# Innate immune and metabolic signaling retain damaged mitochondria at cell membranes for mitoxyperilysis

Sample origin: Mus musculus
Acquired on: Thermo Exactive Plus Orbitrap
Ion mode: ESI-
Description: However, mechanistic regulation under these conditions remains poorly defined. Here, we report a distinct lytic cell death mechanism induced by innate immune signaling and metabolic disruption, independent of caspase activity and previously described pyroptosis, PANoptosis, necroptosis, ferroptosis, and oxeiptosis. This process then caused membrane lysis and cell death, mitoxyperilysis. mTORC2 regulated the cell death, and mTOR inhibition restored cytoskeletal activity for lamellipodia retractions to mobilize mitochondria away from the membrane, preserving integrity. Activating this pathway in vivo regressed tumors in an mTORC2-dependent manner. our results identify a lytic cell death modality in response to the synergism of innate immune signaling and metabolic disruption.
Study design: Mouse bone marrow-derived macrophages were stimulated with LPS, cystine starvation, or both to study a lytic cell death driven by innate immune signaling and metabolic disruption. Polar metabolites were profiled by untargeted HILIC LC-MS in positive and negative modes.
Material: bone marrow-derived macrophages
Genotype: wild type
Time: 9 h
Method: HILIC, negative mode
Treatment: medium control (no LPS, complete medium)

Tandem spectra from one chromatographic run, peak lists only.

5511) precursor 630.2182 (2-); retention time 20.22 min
m/z=87.0086 | h=243; m/z=95.0138 | h=152; m/z=99.0089 | h=112; m/z=100.0404 | h=227; m/z=101.0244 | h=125; m/z=113.0245 | h=999; m/z=221.0671 | h=116; m/z=290.0883 | h=515; m/z=655.2222 | h=489; m/z=656.2263 | h=276; m/z=715.2442 | h=234; m/z=818.2760 | h=122; m/z=835.2877 | h=181; m/z=836.2896 | h=202

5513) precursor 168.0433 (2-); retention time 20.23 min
m/z=78.9588 | h=999; m/z=168.0433 | h=45

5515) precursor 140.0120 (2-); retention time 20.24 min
m/z=59.0133 | h=21; m/z=78.9588 | h=999; m/z=140.0119 | h=82

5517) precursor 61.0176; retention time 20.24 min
m/z=60.9926 | h=6; m/z=61.0176 | h=999

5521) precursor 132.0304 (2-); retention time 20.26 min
m/z=71.0135 | h=140; m/z=88.0403 | h=999; m/z=114.0197 | h=57; m/z=115.0038 | h=313; m/z=132.0303 | h=530

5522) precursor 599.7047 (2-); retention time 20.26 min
m/z=85.0293 | h=292; m/z=87.0086 | h=312; m/z=99.0087 | h=94; m/z=100.0403 | h=116; m/z=113.0245 | h=999; m/z=290.0883 | h=799; m/z=357.1176 | h=104; m/z=535.2695 | h=94; m/z=557.4071 | h=89; m/z=655.2195 | h=535; m/z=715.2455 | h=175; m/z=955.4103 | h=86; m/z=1106.5342 | h=115; m/z=1199.8929 | h=90

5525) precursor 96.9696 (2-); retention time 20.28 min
m/z=78.9588 | h=999; m/z=96.9696 | h=224

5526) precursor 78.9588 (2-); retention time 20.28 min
m/z=78.9588 | h=999

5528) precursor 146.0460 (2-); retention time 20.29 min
m/z=102.0561 | h=999; m/z=128.0354 | h=567; m/z=146.0460 | h=506

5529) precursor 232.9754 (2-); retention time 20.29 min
m/z=59.0133 | h=999; m/z=144.9958 | h=15; m/z=188.9856 | h=72; m/z=203.1232 | h=13; m/z=214.9142 | h=34; m/z=238.9965 | h=12

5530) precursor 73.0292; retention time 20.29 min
m/z=59.0506 | h=9; m/z=73.0291 | h=999

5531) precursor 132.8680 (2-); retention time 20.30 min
m/z=71.0135 | h=405; m/z=72.9928 | h=89; m/z=89.0243 | h=70; m/z=115.0038 | h=999; m/z=132.8680 | h=169

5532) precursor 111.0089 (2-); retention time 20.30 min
m/z=55.3779 | h=15; m/z=61.8618 | h=12; m/z=62.1224 | h=13; m/z=65.3100 | h=14; m/z=67.0185 | h=489; m/z=68.6755 | h=14; m/z=69.3011 | h=13; m/z=78.9587 | h=22; m/z=83.0138 | h=16; m/z=83.0500 | h=19; m/z=96.6497 | h=17; m/z=104.8154 | h=14; m/z=105.0647 | h=12; m/z=111.0088 | h=999

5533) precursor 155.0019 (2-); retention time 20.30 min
m/z=78.9587 | h=999; m/z=93.0457 | h=132; m/z=94.0491 | h=228; m/z=96.9600 | h=366; m/z=96.9696 | h=893; m/z=111.0088 | h=155; m/z=111.0450 | h=116; m/z=111.0758 | h=223; m/z=120.2705 | h=101; m/z=124.7365 | h=102; m/z=136.9175 | h=104; m/z=137.0546 | h=122; m/z=138.0390 | h=669; m/z=172.9586 | h=302

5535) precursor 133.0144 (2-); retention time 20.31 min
m/z=71.0135 | h=418; m/z=72.9927 | h=93; m/z=89.0243 | h=76; m/z=115.0037 | h=999; m/z=133.0144 | h=461

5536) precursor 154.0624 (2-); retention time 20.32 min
m/z=67.0297 | h=26; m/z=72.0087 | h=50; m/z=78.9588 | h=144; m/z=80.0377 | h=27; m/z=81.0455 | h=51; m/z=93.0457 | h=276; m/z=96.9695 | h=13; m/z=108.0568 | h=60; m/z=109.0409 | h=34; m/z=110.0724 | h=125; m/z=118.0412 | h=14; m/z=136.0517 | h=72; m/z=137.0357 | h=297; m/z=154.0623 | h=999

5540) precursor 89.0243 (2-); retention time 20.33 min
m/z=53.6402 | h=14; m/z=59.0133 | h=34; m/z=60.9925 | h=13; m/z=71.0135 | h=15; m/z=76.7195 | h=19; m/z=89.0243 | h=999; m/z=91.6315 | h=97; m/z=91.6346 | h=52

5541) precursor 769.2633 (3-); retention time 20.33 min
m/z=168.0666 | h=58; m/z=170.0463 | h=35; m/z=290.0884 | h=999; m/z=306.1196 | h=36; m/z=383.1208 | h=49; m/z=424.1466 | h=97; m/z=493.1674 | h=48; m/z=655.2219 | h=150; m/z=715.2462 | h=105; m/z=1195.3518 | h=40; m/z=1566.5364 | h=216; m/z=1567.5238 | h=104; m/z=1647.5659 | h=38; m/z=1811.4038 | h=38

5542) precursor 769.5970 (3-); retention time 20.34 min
m/z=290.0883 | h=999; m/z=291.0924 | h=44; m/z=306.1201 | h=38; m/z=383.1210 | h=77; m/z=424.1466 | h=108; m/z=493.1676 | h=40; m/z=655.2209 | h=117; m/z=715.2440 | h=46; m/z=775.2670 | h=36; m/z=1200.4180 | h=89; m/z=1508.2166 | h=39; m/z=1566.5320 | h=168; m/z=1567.5292 | h=132; m/z=1626.5463 | h=121

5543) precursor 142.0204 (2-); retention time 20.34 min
m/z=59.0133 | h=999; m/z=60.0167 | h=963; m/z=78.9587 | h=23; m/z=79.0146 | h=11; m/z=80.7590 | h=12; m/z=80.9630 | h=83; m/z=85.2510 | h=11; m/z=103.7926 | h=13; m/z=105.9606 | h=12; m/z=106.5079 | h=12; m/z=120.8255 | h=11; m/z=129.1709 | h=12; m/z=134.4207 | h=11; m/z=153.6309 | h=15

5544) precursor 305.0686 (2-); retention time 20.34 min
m/z=59.0133 | h=852; m/z=74.0243 | h=320; m/z=78.9587 | h=109; m/z=96.9697 | h=129; m/z=99.0563 | h=180; m/z=100.0041 | h=105; m/z=128.0355 | h=956; m/z=137.0720 | h=92; m/z=141.0170 | h=371; m/z=143.0462 | h=999; m/z=146.0462 | h=98; m/z=153.0671 | h=144; m/z=179.0466 | h=174; m/z=210.0886 | h=310

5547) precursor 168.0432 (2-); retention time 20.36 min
m/z=78.9588 | h=999; m/z=168.0433 | h=55

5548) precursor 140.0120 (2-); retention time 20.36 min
m/z=59.0133 | h=19; m/z=78.9588 | h=999; m/z=140.0120 | h=93

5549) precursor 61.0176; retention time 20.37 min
m/z=60.9926 | h=6; m/z=61.0176 | h=999

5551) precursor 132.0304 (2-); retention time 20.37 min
m/z=71.0135 | h=151; m/z=72.0086 | h=13; m/z=88.0403 | h=999; m/z=91.6330 | h=80; m/z=114.0197 | h=69; m/z=115.0038 | h=352; m/z=132.0303 | h=546

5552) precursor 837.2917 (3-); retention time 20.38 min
m/z=290.0883 | h=999; m/z=291.0918 | h=104; m/z=306.1201 | h=72; m/z=424.1470 | h=113; m/z=655.2235 | h=95; m/z=656.2297 | h=32; m/z=715.2422 | h=71; m/z=1030.3549 | h=73; m/z=1404.4666 | h=32; m/z=1709.5892 | h=92; m/z=1769.6079 | h=169; m/z=1770.6182 | h=177; m/z=1771.6132 | h=77; m/z=1829.6162 | h=50

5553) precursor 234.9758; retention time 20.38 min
m/z=59.0133 | h=999; m/z=78.9588 | h=16; m/z=87.9826 | h=10; m/z=131.9727 | h=79; m/z=175.9629 | h=80

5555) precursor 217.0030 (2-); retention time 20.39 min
m/z=59.0133 | h=999; m/z=78.9588 | h=32; m/z=88.0403 | h=50; m/z=96.9696 | h=43; m/z=174.9927 | h=428; m/z=217.0033 | h=91

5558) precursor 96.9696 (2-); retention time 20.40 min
m/z=78.9588 | h=999; m/z=96.9696 | h=231

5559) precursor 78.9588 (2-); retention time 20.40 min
m/z=78.9588 | h=999

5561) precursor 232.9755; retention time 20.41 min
m/z=59.0133 | h=999; m/z=188.9856 | h=57; m/z=214.9143 | h=18

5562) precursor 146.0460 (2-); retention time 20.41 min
m/z=91.6339 | h=27; m/z=102.0561 | h=999; m/z=128.0355 | h=613; m/z=146.0461 | h=531

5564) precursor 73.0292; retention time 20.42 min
m/z=68.9986 | h=8; m/z=73.0292 | h=999

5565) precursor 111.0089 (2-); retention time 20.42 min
m/z=62.0253 | h=11; m/z=65.3983 | h=13; m/z=67.0185 | h=536; m/z=70.2592 | h=12; m/z=78.6315 | h=11; m/z=78.6990 | h=14; m/z=79.3081 | h=11; m/z=93.5746 | h=13; m/z=96.1511 | h=15; m/z=99.1370 | h=13; m/z=103.5528 | h=12; m/z=107.1213 | h=13; m/z=111.0089 | h=999; m/z=112.6612 | h=14

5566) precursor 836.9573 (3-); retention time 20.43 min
m/z=262.0936 | h=68; m/z=290.0883 | h=999; m/z=291.0912 | h=74; m/z=306.1198 | h=105; m/z=424.1454 | h=152; m/z=655.2214 | h=174; m/z=656.2244 | h=35; m/z=715.2441 | h=68; m/z=835.2805 | h=35; m/z=1029.8502 | h=69; m/z=1709.5983 | h=60; m/z=1710.5831 | h=63; m/z=1769.6125 | h=187; m/z=1770.6151 | h=145

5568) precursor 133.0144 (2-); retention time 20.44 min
m/z=71.0135 | h=397; m/z=72.9928 | h=91; m/z=87.0088 | h=10; m/z=89.0243 | h=71; m/z=115.0038 | h=999; m/z=133.0144 | h=469

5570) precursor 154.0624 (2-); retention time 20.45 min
m/z=67.0297 | h=21; m/z=72.0087 | h=53; m/z=78.9588 | h=119; m/z=80.0378 | h=19; m/z=81.0456 | h=40; m/z=93.0458 | h=281; m/z=96.9696 | h=6; m/z=108.0568 | h=57; m/z=109.0406 | h=25; m/z=110.0724 | h=117; m/z=118.0412 | h=18; m/z=136.0517 | h=84; m/z=137.0358 | h=293; m/z=154.0624 | h=999

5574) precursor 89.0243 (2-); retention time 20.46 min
m/z=52.4436 | h=12; m/z=56.5386 | h=12; m/z=59.0133 | h=57; m/z=59.7101 | h=12; m/z=60.3555 | h=17; m/z=60.9927 | h=18; m/z=62.5843 | h=14; m/z=64.2901 | h=13; m/z=69.8017 | h=13; m/z=71.0134 | h=23; m/z=74.8404 | h=14; m/z=79.5359 | h=13; m/z=81.7227 | h=13; m/z=89.0243 | h=999

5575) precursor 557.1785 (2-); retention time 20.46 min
m/z=85.0293 | h=356; m/z=87.0086 | h=411; m/z=91.6345 | h=110; m/z=95.0138 | h=116; m/z=99.0088 | h=154; m/z=101.0244 | h=149; m/z=113.0245 | h=999; m/z=116.0354 | h=121; m/z=154.0511 | h=106; m/z=158.0461 | h=109; m/z=306.0836 | h=559; m/z=306.2863 | h=101; m/z=671.2172 | h=417; m/z=731.2411 | h=154

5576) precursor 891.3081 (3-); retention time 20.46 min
m/z=262.0933 | h=54; m/z=290.0883 | h=999; m/z=291.0919 | h=128; m/z=383.1196 | h=46; m/z=424.1465 | h=240; m/z=655.2224 | h=170; m/z=715.2444 | h=79; m/z=748.2562 | h=57; m/z=1200.4152 | h=98; m/z=1931.6444 | h=128; m/z=1932.6589 | h=116; m/z=1933.6514 | h=62; m/z=1991.6667 | h=63; m/z=1992.6626 | h=64

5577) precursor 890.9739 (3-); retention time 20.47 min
m/z=262.0933 | h=50; m/z=290.0883 | h=999; m/z=291.0921 | h=69; m/z=424.1466 | h=208; m/z=655.2229 | h=153; m/z=715.2449 | h=76; m/z=748.2556 | h=39; m/z=1200.4155 | h=91; m/z=1201.4225 | h=51; m/z=1931.6499 | h=146; m/z=1932.6570 | h=84; m/z=1973.6584 | h=49; m/z=1991.6594 | h=73; m/z=1992.6765 | h=62

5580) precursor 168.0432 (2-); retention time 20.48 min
m/z=78.9588 | h=999; m/z=168.0433 | h=46

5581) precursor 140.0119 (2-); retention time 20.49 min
m/z=59.0133 | h=14; m/z=78.9588 | h=999; m/z=140.0120 | h=91

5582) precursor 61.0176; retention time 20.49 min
m/z=60.9926 | h=6; m/z=61.0176 | h=999

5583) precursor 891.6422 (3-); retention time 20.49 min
m/z=262.0930 | h=49; m/z=290.0884 | h=999; m/z=291.0919 | h=163; m/z=424.1464 | h=228; m/z=425.1499 | h=55; m/z=655.2231 | h=140; m/z=656.2241 | h=52; m/z=715.2452 | h=79; m/z=1201.4243 | h=57; m/z=1931.6497 | h=61; m/z=1932.6558 | h=141; m/z=1933.6562 | h=87; m/z=1992.6746 | h=85; m/z=1993.6730 | h=42

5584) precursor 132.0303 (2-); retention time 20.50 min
m/z=71.0135 | h=156; m/z=72.0087 | h=15; m/z=88.0403 | h=999; m/z=114.0198 | h=54; m/z=115.0038 | h=374; m/z=132.0304 | h=590

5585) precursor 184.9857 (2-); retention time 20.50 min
m/z=57.9751 | h=51; m/z=78.9588 | h=728; m/z=96.9696 | h=999; m/z=140.0539 | h=28; m/z=141.0922 | h=37; m/z=166.9754 | h=13; m/z=166.9839 | h=52; m/z=184.9858 | h=75

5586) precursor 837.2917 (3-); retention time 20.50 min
m/z=179.0562 | h=57; m/z=262.0933 | h=103; m/z=290.0883 | h=999; m/z=306.1198 | h=159; m/z=424.1463 | h=150; m/z=511.1777 | h=47; m/z=655.2217 | h=180; m/z=656.2231 | h=45; m/z=1030.3591 | h=53; m/z=1038.3691 | h=88; m/z=1769.5983 | h=145; m/z=1770.6022 | h=122; m/z=1811.6051 | h=45; m/z=1829.6259 | h=47

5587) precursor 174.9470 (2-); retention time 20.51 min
m/z=59.0133 | h=68; m/z=78.9588 | h=999; m/z=132.9824 | h=25; m/z=156.9367 | h=27; m/z=156.9444 | h=71; m/z=156.9515 | h=11; m/z=174.9473 | h=73

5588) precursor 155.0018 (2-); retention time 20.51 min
m/z=78.9587 | h=999; m/z=80.8656 | h=77; m/z=94.0491 | h=407; m/z=96.9696 | h=814; m/z=111.0087 | h=167; m/z=111.0818 | h=79; m/z=113.0611 | h=95; m/z=119.0443 | h=75; m/z=132.5535 | h=75; m/z=137.0552 | h=91; m/z=138.0340 | h=78; m/z=138.0393 | h=420; m/z=142.9253 | h=82; m/z=172.9581 | h=167

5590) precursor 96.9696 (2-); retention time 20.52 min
m/z=78.9588 | h=999; m/z=96.9696 | h=228

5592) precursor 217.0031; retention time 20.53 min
m/z=59.0133 | h=999; m/z=174.9926 | h=413; m/z=217.0032 | h=90

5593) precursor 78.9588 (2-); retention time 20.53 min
m/z=78.9588 | h=999

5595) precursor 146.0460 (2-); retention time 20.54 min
m/z=102.0561 | h=999; m/z=128.0354 | h=592; m/z=146.0461 | h=489

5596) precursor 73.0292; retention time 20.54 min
m/z=69.1624 | h=10; m/z=73.0292 | h=999

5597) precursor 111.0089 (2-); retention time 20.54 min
m/z=51.4014 | h=13; m/z=53.7095 | h=12; m/z=67.0185 | h=560; m/z=67.7896 | h=12; m/z=68.5122 | h=15; m/z=71.6455 | h=12; m/z=74.4979 | h=14; m/z=78.9586 | h=28; m/z=83.0498 | h=16; m/z=91.6314 | h=29; m/z=91.6339 | h=25; m/z=111.0089 | h=999; m/z=118.7719 | h=14; m/z=127.4519 | h=16

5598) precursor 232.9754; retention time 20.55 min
m/z=59.0133 | h=999; m/z=104.0354 | h=12; m/z=144.9958 | h=20; m/z=188.9858 | h=79; m/z=214.9140 | h=29

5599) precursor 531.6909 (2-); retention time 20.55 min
m/z=74.0244 | h=999; m/z=89.0243 | h=240; m/z=101.0245 | h=219; m/z=113.0245 | h=222; m/z=119.0352 | h=278; m/z=127.0515 | h=227; m/z=131.0350 | h=95; m/z=154.0147 | h=311; m/z=161.0457 | h=114; m/z=171.0414 | h=612; m/z=179.0563 | h=281; m/z=196.0729 | h=197; m/z=221.0667 | h=655; m/z=383.1204 | h=50

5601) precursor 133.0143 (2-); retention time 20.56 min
m/z=71.0135 | h=403; m/z=72.9928 | h=90; m/z=89.0243 | h=71; m/z=115.0037 | h=999; m/z=133.0144 | h=452

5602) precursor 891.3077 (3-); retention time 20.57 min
m/z=262.0932 | h=53; m/z=290.0883 | h=999; m/z=291.0919 | h=86; m/z=306.1204 | h=41; m/z=424.1464 | h=201; m/z=655.2224 | h=159; m/z=656.2244 | h=41; m/z=715.2449 | h=81; m/z=1200.4200 | h=83; m/z=1931.6545 | h=121; m/z=1932.6482 | h=114; m/z=1973.6552 | h=41; m/z=1991.6656 | h=67; m/z=1992.6583 | h=55
